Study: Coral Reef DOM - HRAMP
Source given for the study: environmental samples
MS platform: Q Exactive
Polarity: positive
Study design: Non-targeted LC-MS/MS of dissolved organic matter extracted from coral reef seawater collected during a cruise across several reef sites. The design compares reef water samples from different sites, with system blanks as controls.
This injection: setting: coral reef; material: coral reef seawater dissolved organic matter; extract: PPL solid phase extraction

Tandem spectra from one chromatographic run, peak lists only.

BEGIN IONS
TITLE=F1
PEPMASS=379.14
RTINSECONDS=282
379.138 100
361.173 18
361.131 26
347.162 11
343.154 15
343.121 11
315.159 14
315.122 17
287.128 17
273.110 11
269.117 15
241.122 13
227.107 13
157.101 10
END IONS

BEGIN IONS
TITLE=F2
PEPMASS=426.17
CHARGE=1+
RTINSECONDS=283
426.176 73
409.148 77
408.168 28
391.177 33
391.136 100
373.169 34
373.125 55
363.145 35
345.134 51
331.117 41
313.107 29
299.127 33
285.112 30
240.124 33
END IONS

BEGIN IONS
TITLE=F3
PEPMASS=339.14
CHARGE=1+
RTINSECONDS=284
339.143 100
322.129 24
321.135 43
303.158 24
303.123 24
290.102 40
275.128 38
261.111 25
243.101 23
233.117 25
229.122 26
215.107 29
187.112 24
145.101 24
END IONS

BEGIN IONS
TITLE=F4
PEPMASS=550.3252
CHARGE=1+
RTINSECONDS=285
497.278 4
235.100 9
191.073 26
189.094 10
165.058 7
147.047 100
145.068 22
121.032 7
117.091 2
95.016 46
89.060 3
77.006 25
END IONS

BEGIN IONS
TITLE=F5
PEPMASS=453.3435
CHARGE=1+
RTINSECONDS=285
453.344 100
435.333 34
336.228 9
326.280 5
228.160 2
226.192 10
210.149 25
209.165 28
182.154 8
139.086 3
128.071 3
111.044 2
100.112 25
83.086 2
END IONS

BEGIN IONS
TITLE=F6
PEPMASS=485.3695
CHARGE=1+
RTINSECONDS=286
485.370 100
468.344 4
467.360 5
372.286 18
355.259 9
340.260 3
322.249 5
259.201 12
242.175 22
227.176 10
209.165 8
146.118 6
114.091 24
96.081 6
END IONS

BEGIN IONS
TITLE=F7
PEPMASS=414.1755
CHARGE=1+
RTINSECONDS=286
414.176 45
397.149 49
379.177 36
379.139 100
361.166 37
361.128 64
351.144 58
333.133 53
319.118 30
315.159 28
315.122 37
301.107 30
291.131 33
287.127 36
END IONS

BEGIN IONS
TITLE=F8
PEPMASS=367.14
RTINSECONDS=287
367.137 100
349.167 22
349.129 32
331.154 20
331.117 18
321.133 22
303.159 17
303.123 28
289.108 20
275.128 17
257.117 23
243.102 18
229.122 21
201.091 18
END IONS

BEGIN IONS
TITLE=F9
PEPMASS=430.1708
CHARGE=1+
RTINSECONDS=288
395.171 54
395.128 100
377.165 62
377.118 61
367.137 47
363.107 40
359.149 42
349.128 69
345.134 37
335.112 45
331.154 40
331.117 40
317.101 42
303.122 48
END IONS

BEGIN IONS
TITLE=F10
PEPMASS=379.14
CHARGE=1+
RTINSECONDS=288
379.138 100
361.167 17
361.130 22
347.160 12
343.155 14
333.134 15
315.159 12
315.123 16
301.140 11
301.112 11
297.148 12
287.128 14
255.138 11
255.102 11
END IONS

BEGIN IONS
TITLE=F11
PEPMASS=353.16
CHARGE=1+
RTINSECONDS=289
353.159 100
335.151 42
321.142 30
317.139 29
289.143 26
289.109 20
275.125 22
271.132 22
257.117 22
243.138 22
229.122 26
215.107 25
187.112 20
173.096 25
END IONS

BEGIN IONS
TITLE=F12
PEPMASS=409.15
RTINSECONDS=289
409.148 100
391.181 11
391.136 28
377.122 15
373.126 14
363.145 14
345.134 18
331.118 13
327.122 13
313.106 12
299.128 14
285.112 14
215.107 11
111.044 17
END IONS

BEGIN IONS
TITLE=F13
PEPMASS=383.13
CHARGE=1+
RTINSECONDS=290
383.130 100
365.163 35
365.117 37
347.150 38
319.154 30
319.118 41
301.142 41
287.127 32
273.112 33
259.133 32
259.095 32
231.102 35
227.107 31
189.091 32
END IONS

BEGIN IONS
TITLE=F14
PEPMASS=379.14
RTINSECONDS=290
379.137 100
361.167 20
361.129 25
347.117 13
343.154 17
333.134 14
315.159 17
315.123 18
287.128 12
255.138 12
255.101 11
241.122 14
213.092 12
157.101 12
END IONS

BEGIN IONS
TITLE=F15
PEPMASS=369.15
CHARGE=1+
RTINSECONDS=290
369.152 100
351.143 35
333.133 29
305.137 29
291.123 23
287.128 23
273.112 25
259.133 20
245.117 29
231.101 20
217.086 18
189.091 20
135.081 21
83.049 19
END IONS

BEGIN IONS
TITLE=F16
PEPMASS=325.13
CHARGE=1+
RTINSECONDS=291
325.126 100
307.155 29
307.117 39
289.143 23
279.121 27
261.112 33
247.095 24
233.117 30
229.122 22
219.101 28
215.107 27
201.091 28
173.096 30
159.080 22
END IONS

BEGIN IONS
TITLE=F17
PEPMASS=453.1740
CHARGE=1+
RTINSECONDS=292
453.180 100
447.346 16
435.171 37
417.154 20
403.146 19
375.146 16
371.153 16
357.135 18
343.118 16
329.137 20
297.112 16
283.133 17
269.117 15
227.108 16
END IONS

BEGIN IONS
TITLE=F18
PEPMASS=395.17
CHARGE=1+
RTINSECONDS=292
395.169 100
377.166 30
377.115 24
359.148 21
331.154 24
331.118 22
313.143 21
299.127 23
285.112 22
271.132 20
257.117 19
253.122 17
243.102 19
215.108 18
END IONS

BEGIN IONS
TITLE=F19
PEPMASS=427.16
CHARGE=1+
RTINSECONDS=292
409.146 94
391.135 82
363.146 100
349.129 79
345.134 79
331.117 82
317.139 66
303.123 95
285.112 73
257.118 70
243.102 73
241.123 72
215.107 75
175.075 67
END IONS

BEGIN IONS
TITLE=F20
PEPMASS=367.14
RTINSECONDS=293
367.135 100
349.166 24
349.129 32
331.154 26
331.117 19
321.133 23
303.158 19
303.122 33
289.107 20
285.148 19
257.117 20
243.101 24
229.122 23
215.107 22
END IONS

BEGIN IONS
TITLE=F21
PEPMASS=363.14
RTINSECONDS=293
363.144 100
345.172 20
345.135 29
331.123 16
327.159 14
317.139 14
299.163 14
299.128 23
285.112 14
271.132 14
257.118 18
211.112 16
197.096 14
171.117 13
END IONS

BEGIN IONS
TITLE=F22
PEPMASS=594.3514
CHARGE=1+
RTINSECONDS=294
541.304 3
279.126 2
235.100 10
191.073 29
189.094 10
165.058 6
147.047 100
145.068 22
121.032 7
117.091 2
95.016 48
89.060 3
77.006 23
END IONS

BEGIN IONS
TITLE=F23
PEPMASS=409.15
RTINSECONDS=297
409.147 100
391.135 27
377.123 15
373.167 11
373.126 14
363.145 14
345.133 19
331.118 13
313.106 14
299.127 16
285.112 16
257.116 15
215.107 12
105.070 13
END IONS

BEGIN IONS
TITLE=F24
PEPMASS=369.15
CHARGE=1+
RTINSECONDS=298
369.152 100
351.144 30
333.133 26
305.138 26
291.123 15
287.127 18
273.112 20
259.133 20
245.117 24
231.102 18
227.108 15
217.122 16
217.087 17
171.117 14
END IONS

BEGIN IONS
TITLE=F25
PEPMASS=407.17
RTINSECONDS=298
407.173 100
389.163 43
389.116 32
375.152 25
371.149 20
343.154 28
329.139 21
325.143 21
283.133 19
269.117 20
141.046 29
105.070 41
97.028 21
95.049 20
END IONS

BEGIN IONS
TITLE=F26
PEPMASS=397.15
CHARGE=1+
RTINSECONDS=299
397.146 100
379.134 33
361.127 21
347.114 21
333.133 29
319.118 28
315.122 27
301.107 23
287.128 20
273.112 21
255.102 18
227.107 21
213.091 21
157.101 19
END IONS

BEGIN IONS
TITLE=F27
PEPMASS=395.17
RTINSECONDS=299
395.170 100
377.160 30
377.117 21
363.152 19
359.149 27
331.154 25
317.139 20
317.108 19
313.143 19
299.128 23
271.133 21
257.117 23
229.122 19
215.107 20
END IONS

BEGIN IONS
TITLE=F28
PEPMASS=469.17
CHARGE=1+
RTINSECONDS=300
447.348 100
391.140 59
387.144 74
373.129 68
355.117 62
341.138 75
327.122 73
271.133 55
267.101 57
227.107 56
213.091 53
159.081 64
105.070 58
93.070 53
END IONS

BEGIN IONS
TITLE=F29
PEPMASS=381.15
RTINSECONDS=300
381.152 100
363.145 36
345.133 25
317.139 31
303.123 21
299.127 20
285.112 20
275.127 18
271.132 19
257.117 23
229.122 19
215.107 21
133.086 21
89.060 37
END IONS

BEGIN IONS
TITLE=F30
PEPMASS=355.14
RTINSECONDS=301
355.135 100
337.128 53
291.122 54
277.107 41
273.112 32
259.096 39
245.117 39
231.101 48
217.122 33
217.087 41
203.107 48
189.091 38
187.112 31
185.096 32
END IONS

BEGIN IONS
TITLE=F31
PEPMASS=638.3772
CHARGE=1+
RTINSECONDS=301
279.126 2
235.100 9
191.073 28
189.094 10
165.058 7
147.047 100
145.068 19
121.032 7
119.016 2
117.091 3
95.016 49
89.060 5
87.044 2
77.006 25
END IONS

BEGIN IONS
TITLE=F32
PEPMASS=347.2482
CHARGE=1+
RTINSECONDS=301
347.248 100
332.224 37
331.216 1
317.201 20
305.201 3
303.185 1
291.185 10
END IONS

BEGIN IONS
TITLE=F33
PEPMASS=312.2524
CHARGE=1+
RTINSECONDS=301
312.252 24
295.116 2
294.242 46
294.133 6
280.118 3
276.232 55
266.138 3
187.112 3
186.149 100
168.138 19
142.123 3
138.128 4
138.091 2
109.101 3
END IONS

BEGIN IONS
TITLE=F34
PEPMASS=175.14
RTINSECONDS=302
160.112 100
147.104 2
119.073 10
END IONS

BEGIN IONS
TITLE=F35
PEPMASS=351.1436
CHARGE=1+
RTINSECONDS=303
351.143 100
333.172 14
333.135 34
319.125 15
315.122 16
305.138 20
287.129 23
273.114 17
259.131 15
245.117 15
241.122 16
227.107 16
199.112 15
157.101 15
END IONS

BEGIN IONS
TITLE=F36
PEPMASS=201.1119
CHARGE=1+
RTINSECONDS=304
201.112 39
169.086 5
161.081 7
143.070 17
141.147 7
141.091 3
129.055 27
123.080 2
115.075 38
111.044 100
97.065 11
95.086 3
83.049 18
END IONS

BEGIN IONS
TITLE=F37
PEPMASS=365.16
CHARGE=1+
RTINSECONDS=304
365.160 100
347.151 38
333.143 30
329.138 27
319.155 25
301.143 28
287.128 21
283.132 16
273.148 18
255.138 17
241.123 19
227.106 17
213.128 20
199.112 16
END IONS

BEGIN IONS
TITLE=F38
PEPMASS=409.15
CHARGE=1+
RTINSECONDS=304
409.147 100
391.186 16
391.134 26
377.121 16
373.126 13
363.141 15
345.134 18
331.119 14
327.122 14
313.143 14
313.106 14
299.128 15
285.112 17
257.117 14
END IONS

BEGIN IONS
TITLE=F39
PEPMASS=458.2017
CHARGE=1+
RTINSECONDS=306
423.170 94
405.156 100
391.142 63
377.164 62
377.117 47
373.128 47
363.145 67
359.151 65
345.134 87
327.122 51
317.138 53
299.127 61
285.112 52
114.091 54
END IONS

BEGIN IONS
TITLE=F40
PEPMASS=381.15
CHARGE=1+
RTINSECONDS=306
381.153 100
363.145 33
349.135 18
345.170 14
345.133 21
335.149 14
317.139 25
303.123 22
285.112 18
271.133 16
257.116 19
243.102 17
229.122 15
215.107 19
END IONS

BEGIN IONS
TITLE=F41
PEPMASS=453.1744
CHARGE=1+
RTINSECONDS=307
453.175 100
447.344 15
435.167 28
421.154 16
417.151 19
389.165 13
375.147 15
371.149 16
357.133 16
329.140 12
311.127 15
241.122 14
215.107 12
185.096 12
END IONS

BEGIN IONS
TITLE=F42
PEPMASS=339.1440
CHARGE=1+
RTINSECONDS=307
339.143 100
321.134 39
303.122 25
293.139 24
275.128 31
261.113 27
243.101 24
233.116 21
229.123 23
219.102 23
215.107 31
201.091 23
187.112 20
173.096 23
END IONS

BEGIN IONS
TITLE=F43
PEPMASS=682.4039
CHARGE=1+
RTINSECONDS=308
235.100 10
191.073 28
189.094 8
165.058 6
147.047 100
145.068 19
133.086 2
121.032 7
117.091 3
95.016 48
89.060 5
87.044 3
77.006 21
END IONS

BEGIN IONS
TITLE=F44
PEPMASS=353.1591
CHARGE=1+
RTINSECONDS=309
353.158 100
335.149 42
317.138 26
289.143 32
275.128 22
271.133 19
257.117 23
243.138 23
229.122 26
215.107 26
201.091 20
187.112 20
173.096 20
157.101 20
END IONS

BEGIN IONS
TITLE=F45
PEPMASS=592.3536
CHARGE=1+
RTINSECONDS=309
575.326 3
249.133 3
177.112 7
161.081 11
133.086 32
117.055 100
89.060 44
87.044 7
END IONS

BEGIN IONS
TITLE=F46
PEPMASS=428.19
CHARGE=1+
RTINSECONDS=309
428.196 31
411.169 50
393.157 100
393.115 39
375.144 74
365.160 39
361.128 46
357.133 32
347.149 53
333.133 51
329.138 40
315.122 45
301.107 32
287.127 38
END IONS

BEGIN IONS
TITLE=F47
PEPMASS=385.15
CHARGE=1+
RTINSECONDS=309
385.145 100
367.136 12
335.111 11
325.126 11
321.137 11
307.114 10
303.122 11
289.105 15
275.125 12
261.112 11
247.096 11
215.107 12
201.091 12
173.096 11
END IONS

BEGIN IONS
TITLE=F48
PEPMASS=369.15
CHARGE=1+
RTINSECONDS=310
369.152 100
351.144 32
333.133 27
319.117 20
305.138 29
291.123 31
273.112 33
259.133 22
245.117 32
231.101 29
227.107 21
217.123 26
203.107 22
109.065 20
END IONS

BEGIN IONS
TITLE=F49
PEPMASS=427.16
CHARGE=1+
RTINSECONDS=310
363.143 77
349.129 91
345.134 73
331.117 87
317.138 76
303.122 83
289.107 67
285.112 76
257.117 72
243.102 100
239.107 69
217.086 68
215.107 71
185.096 65
END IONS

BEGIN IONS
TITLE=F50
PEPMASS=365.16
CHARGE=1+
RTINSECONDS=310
365.159 100
347.150 32
333.141 25
329.138 18
319.155 16
301.143 21
291.133 14
287.129 18
259.133 16
245.116 17
241.122 17
227.107 18
213.127 15
199.112 17
END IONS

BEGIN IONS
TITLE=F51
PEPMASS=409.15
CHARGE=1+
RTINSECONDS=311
409.147 100
391.185 12
391.133 20
373.169 12
363.145 12
345.168 13
345.134 17
331.155 12
331.118 15
313.143 12
313.106 12
303.123 12
299.128 15
285.112 18
END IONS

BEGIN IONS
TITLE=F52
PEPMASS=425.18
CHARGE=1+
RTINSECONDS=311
425.179 100
407.180 13
407.133 15
389.161 11
381.152 11
361.126 11
343.154 13
329.138 13
301.107 12
287.128 13
283.132 13
269.117 11
241.121 12
227.107 13
END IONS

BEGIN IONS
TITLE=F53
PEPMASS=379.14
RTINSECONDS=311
379.137 100
361.167 21
361.128 16
343.155 15
333.133 11
315.159 13
315.123 13
301.144 12
297.148 11
287.129 13
269.118 11
255.137 12
241.122 15
227.107 12
END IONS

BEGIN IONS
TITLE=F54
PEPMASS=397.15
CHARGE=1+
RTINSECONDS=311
397.146 100
379.184 21
379.133 31
361.165 21
333.133 23
319.118 21
301.143 21
301.107 25
287.127 25
273.112 27
245.117 24
227.107 21
173.096 20
157.102 19
END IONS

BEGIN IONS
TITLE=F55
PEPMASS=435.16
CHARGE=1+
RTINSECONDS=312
417.153 100
403.142 57
389.161 46
371.151 63
357.134 44
343.157 43
339.125 51
325.146 45
315.125 36
311.129 44
215.106 43
159.081 38
123.081 41
95.049 39
END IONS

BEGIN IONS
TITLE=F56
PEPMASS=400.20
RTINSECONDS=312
383.175 29
383.126 24
383.060 100
365.162 71
365.124 37
347.151 53
338.039 25
337.130 31
333.135 28
319.155 40
319.119 28
305.140 26
301.144 24
287.129 35
END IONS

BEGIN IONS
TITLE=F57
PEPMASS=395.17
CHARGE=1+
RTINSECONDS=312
395.169 100
377.161 32
363.148 17
359.150 24
331.154 26
331.120 17
317.140 19
313.143 20
299.127 25
285.148 17
271.132 20
257.116 17
229.122 16
215.107 17
END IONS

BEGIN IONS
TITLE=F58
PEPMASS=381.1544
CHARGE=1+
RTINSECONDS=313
381.154 100
363.145 28
349.134 15
345.134 19
335.150 16
317.139 26
303.123 21
299.127 17
285.112 17
275.128 17
257.117 20
229.122 17
215.107 15
201.091 16
END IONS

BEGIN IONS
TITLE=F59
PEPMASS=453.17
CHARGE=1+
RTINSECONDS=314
453.176 100
447.350 14
435.169 28
421.148 20
417.149 16
403.140 16
385.128 14
357.135 20
329.140 17
311.128 21
297.113 16
283.134 17
273.113 13
269.118 17
END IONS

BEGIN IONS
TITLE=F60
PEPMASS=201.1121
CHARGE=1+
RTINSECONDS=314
201.112 38
169.086 4
161.081 8
143.070 18
141.091 4
129.055 27
123.081 2
115.075 39
111.044 100
97.065 11
95.086 3
83.049 19
END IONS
